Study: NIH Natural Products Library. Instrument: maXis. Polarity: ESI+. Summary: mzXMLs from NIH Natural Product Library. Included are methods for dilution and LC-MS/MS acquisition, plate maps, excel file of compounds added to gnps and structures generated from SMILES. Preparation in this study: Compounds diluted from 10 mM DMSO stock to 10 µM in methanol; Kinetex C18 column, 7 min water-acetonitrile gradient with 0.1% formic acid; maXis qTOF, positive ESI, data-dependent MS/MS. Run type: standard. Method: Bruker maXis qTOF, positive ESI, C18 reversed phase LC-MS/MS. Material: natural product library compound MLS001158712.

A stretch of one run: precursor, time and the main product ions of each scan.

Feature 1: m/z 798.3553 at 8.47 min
s (above 50% of base peak): 256.975 265.952 315.904 381.336 686.466 687.463 700.402 783.514 795.542 796.540.

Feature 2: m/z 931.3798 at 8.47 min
s (above 50% of base peak): 287.091 305.105 323.117 819.525 928.696 929.220. m (15-50%): 226.950 277.118 278.115 703.518.

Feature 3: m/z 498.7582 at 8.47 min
s (above 50% of base peak): 158.966. m (15-50%): 151.967 173.118 178.004 184.888 210.930 226.951 371.731 425.347 496.350.

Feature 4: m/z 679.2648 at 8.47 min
s (above 50% of base peak): 130.163 611.529 675.948 677.480 677.544. m (15-50%): 158.962 163.068 266.139 319.971 643.434.

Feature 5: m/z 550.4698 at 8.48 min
s (above 50% of base peak): 130.124 158.967 184.891 209.050 257.100 298.343. m (15-50%): 129.986 157.083 300.341 313.183.

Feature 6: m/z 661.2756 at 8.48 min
s (above 50% of base peak): 135.000 225.071 275.136 283.951 311.924 659.469 659.623. m (15-50%): 180.079 377.188 601.443.

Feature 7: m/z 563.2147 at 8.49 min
s (above 50% of base peak): 158.960 226.952 236.133 347.782 527.550 529.119 532.370 561.410. m (15-50%): 187.136 551.463.

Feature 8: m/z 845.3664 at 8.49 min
s (above 50% of base peak): 235.095 236.098 279.086 280.087 349.205 388.854 491.227 621.348 733.486 843.654.

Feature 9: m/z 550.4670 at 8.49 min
s (above 50% of base peak): 107.969 165.090 179.999 209.045 243.940 266.740 290.179 298.349 428.406 509.014.

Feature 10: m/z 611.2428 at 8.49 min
s (above 50% of base peak): 609.348. m (15-50%): 200.971 228.958 255.234 267.989 283.256 300.132 311.303 477.280 576.387.

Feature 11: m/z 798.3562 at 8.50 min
s (above 50% of base peak): 145.968 687.444 795.513 795.553. m (15-50%): 107.971 129.988 158.962 178.996 328.912 473.276.

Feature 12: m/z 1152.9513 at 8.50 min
s (above 50% of base peak): 107.966 226.954 265.957 355.065 362.912 373.118 1151.273. m (15-50%): 158.961 356.071 425.142.

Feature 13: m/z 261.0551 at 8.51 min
s (above 50% of base peak): 203.073 218.083 229.079 233.115 242.249 245.111 246.124. m (15-50%): 235.085 248.129.

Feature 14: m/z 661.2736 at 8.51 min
s (above 50% of base peak): 549.330 601.449 659.599. m (15-50%): 121.005 175.958 200.943 207.066 268.237 378.849 592.370.

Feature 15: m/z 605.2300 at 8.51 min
s (above 50% of base peak): 158.967 225.048 226.086 493.271 545.371 545.405 603.421 603.495. m (15-50%): 453.145 545.388.

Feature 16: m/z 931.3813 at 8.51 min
s (above 50% of base peak): 277.103 868.652 928.669 929.671. m (15-50%): 133.065 264.098 287.095 305.098 323.113 493.257.

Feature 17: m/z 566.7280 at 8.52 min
s (above 50% of base peak): 184.892 226.959 282.300 473.337 532.862 563.373. m (15-50%): 114.062 287.085 309.327 564.382.

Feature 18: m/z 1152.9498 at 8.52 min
s (above 50% of base peak): 1151.283. m (15-50%): 175.950 219.057 287.004 305.309 357.056 363.034 469.939 542.952 739.749.

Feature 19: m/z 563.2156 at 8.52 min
s (above 50% of base peak): 135.003 222.915 226.956 235.134 281.298 292.935 405.352 429.285 560.322 561.397.

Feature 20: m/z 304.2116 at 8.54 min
s (above 50% of base peak): 212.237 216.098. m (15-50%): 212.860 213.237 260.131 261.130. w (below 15%): 246.121.

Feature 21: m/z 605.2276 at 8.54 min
s (above 50% of base peak): 179.080 207.061 225.070 603.432. m (15-50%): 179.004 197.012 299.133 391.392 437.421 545.417.

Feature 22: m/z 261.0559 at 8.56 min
s (above 50% of base peak): 121.070 153.061 178.212 219.099 220.101 227.842 233.109 246.118 248.132 257.116.

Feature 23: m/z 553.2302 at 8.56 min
s (above 50% of base peak): 550.627 551.637. m (15-50%): 130.174 296.341 456.328 517.261 534.590 550.337 551.314 551.347.

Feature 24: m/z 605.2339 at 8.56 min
s (above 50% of base peak): 195.007 225.080 226.085 226.951 602.445 603.421 603.434. m (15-50%): 179.063 282.290 490.344.

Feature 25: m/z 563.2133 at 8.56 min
s (above 50% of base peak): 226.952 560.509 561.392. m (15-50%): 156.994 158.961 213.037 282.278 493.858 546.538 560.854.

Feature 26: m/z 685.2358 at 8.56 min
s (above 50% of base peak): 124.931 165.922 210.041 312.314 358.136 373.402 387.325 682.073 683.434 683.540.

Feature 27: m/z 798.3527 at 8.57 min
s (above 50% of base peak): 158.965 242.921 386.029 386.871 574.319 720.032 773.835 795.550 795.623 796.545.

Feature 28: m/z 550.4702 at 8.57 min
s (above 50% of base peak): 298.344 299.346. m (15-50%): 171.061 193.054 314.199 322.269 518.402 547.385 548.607 548.811.

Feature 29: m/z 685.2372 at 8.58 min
s (above 50% of base peak): 209.079 214.970 221.222 226.951 233.145 243.948 297.282 361.027 489.370 683.533.

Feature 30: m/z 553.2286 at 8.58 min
s (above 50% of base peak): 550.628 551.358 551.633. m (15-50%): 162.125 198.968 298.342 299.344 332.147 551.439 551.692.

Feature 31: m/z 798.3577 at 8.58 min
s (above 50% of base peak): 158.958 358.087 371.162 574.338 795.545. m (15-50%): 128.951 392.875 400.207 601.565 687.490.

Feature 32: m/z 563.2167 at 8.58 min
s (above 50% of base peak): 158.962 226.949 283.297 338.097 357.165 430.110 539.664 560.522 561.393 561.456.

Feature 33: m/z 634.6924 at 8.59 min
s (above 50% of base peak): 158.961 311.297. m (15-50%): 99.000 122.093 163.041 199.133 226.949 281.004 283.256 320.064.

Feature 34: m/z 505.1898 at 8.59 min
s (above 50% of base peak): 226.966 364.328 371.158 464.253 503.323. m (15-50%): 255.005 284.149 433.356 463.237 503.458.

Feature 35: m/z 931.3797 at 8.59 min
s (above 50% of base peak): 216.914 231.101 245.079 287.094 305.105 323.110 414.276 928.664 928.714 929.672.

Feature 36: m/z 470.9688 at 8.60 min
s (above 50% of base peak): 172.116. m (15-50%): 116.053 469.382. w (below 15%): 117.055 170.107 204.082 236.031 262.896 438.292 452.264.

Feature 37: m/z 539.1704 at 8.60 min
s (above 50% of base peak): 497.281. m (15-50%): 282.278 441.217 498.278 537.331 537.390. w (below 15%): 264.275 356.819 442.217 536.596.

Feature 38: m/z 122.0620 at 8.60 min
s (above 50% of base peak): 106.064 107.074. m (15-50%): 108.077 120.078.

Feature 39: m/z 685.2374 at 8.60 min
s (above 50% of base peak): 175.952 207.035 371.154 377.339 553.408 577.369 648.336 649.436 681.637 683.521.

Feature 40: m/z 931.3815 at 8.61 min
s (above 50% of base peak): 928.678 929.256. m (15-50%): 287.094 305.104 306.097 323.114 323.148 819.507 868.666 927.674.

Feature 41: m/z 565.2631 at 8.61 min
s (above 50% of base peak): 563.376. m (15-50%): 226.949. w (below 15%): 158.960 159.968 281.882 292.237 315.746 525.322 546.305 565.256.

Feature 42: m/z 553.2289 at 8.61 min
s (above 50% of base peak): 298.347 550.627 551.362 551.632. m (15-50%): 118.119 158.967 182.889 197.971 281.064 341.240.

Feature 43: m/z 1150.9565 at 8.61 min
s (above 50% of base peak): 226.954 237.879 243.943 285.008 313.934 329.241 341.014 352.815 355.070 363.022.

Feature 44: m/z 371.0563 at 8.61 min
s (above 50% of base peak): 368.429 369.426. m (15-50%): 250.127 283.265 285.015 287.004 287.716 299.054 323.145 324.319.

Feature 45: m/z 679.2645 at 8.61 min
s (above 50% of base peak): 677.447 677.482. m (15-50%): 341.093 380.835 439.205 440.151 551.316 576.473 608.422 676.973.

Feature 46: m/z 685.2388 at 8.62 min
s (above 50% of base peak): 683.422 683.470 683.520. m (15-50%): 158.960 190.129 311.295 317.151 414.288 466.322 648.447.

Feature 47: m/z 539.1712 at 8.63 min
s (above 50% of base peak): 497.275. m (15-50%): 282.283 441.220 498.271 499.271 537.393. w (below 15%): 158.965 184.892 264.282 311.818.

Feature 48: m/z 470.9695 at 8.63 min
s (above 50% of base peak): 116.052 172.115. m (15-50%): 286.032. w (below 15%): 107.971 117.052 123.983 173.122 268.263 283.800 430.233.

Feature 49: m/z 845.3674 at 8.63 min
s (above 50% of base peak): 189.089 233.080 279.085 305.174 449.204 621.362 673.472 785.590 843.607 843.650.

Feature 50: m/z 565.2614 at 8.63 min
s (above 50% of base peak): 563.381. m (15-50%): 107.962 115.031 158.964 282.278 309.888 343.136 548.135 562.398 562.865.

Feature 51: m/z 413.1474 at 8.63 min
s (above 50% of base peak): 107.964 126.043 132.989 177.047 197.116 204.096 225.126 348.328 371.169 373.133.

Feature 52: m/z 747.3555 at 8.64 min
s (above 50% of base peak): 158.967 226.956 229.097 503.333 633.432 635.459 687.464 693.365 709.378 745.570.

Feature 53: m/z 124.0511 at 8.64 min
s (above 50% of base peak): 106.067 107.072 121.089. m (15-50%): 120.085 122.095.

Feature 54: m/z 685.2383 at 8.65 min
s (above 50% of base peak): 107.971 129.981 137.094 160.036 251.808 474.810 567.320 574.296 683.478 683.582.

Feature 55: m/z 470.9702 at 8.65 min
s (above 50% of base peak): 172.114. m (15-50%): 116.053 469.386. w (below 15%): 116.079 117.057 128.141 129.148 144.943 173.117 286.038.

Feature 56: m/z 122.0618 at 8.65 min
s (above 50% of base peak): 106.066 107.072. m (15-50%): 108.076 120.078. w (below 15%): 107.851 108.941.

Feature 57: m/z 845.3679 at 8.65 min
s (above 50% of base peak): 785.587. m (15-50%): 207.100 233.081 243.946 279.081 561.343 632.436 733.460 786.608 842.646.

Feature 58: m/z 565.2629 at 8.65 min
s (above 50% of base peak): 563.372. m (15-50%): 158.963 226.948 236.151. w (below 15%): 95.929 282.282 369.207 532.861 561.788 562.873.

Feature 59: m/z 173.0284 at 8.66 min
s (above 50% of base peak): 117.094 159.086 171.114. m (15-50%): 103.056 144.077 145.073 155.062 157.090 158.096 170.099.

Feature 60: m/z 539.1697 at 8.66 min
s (above 50% of base peak): 116.051 157.108 250.883 425.162 536.428 536.580 537.332 537.466. m (15-50%): 109.103 493.420.
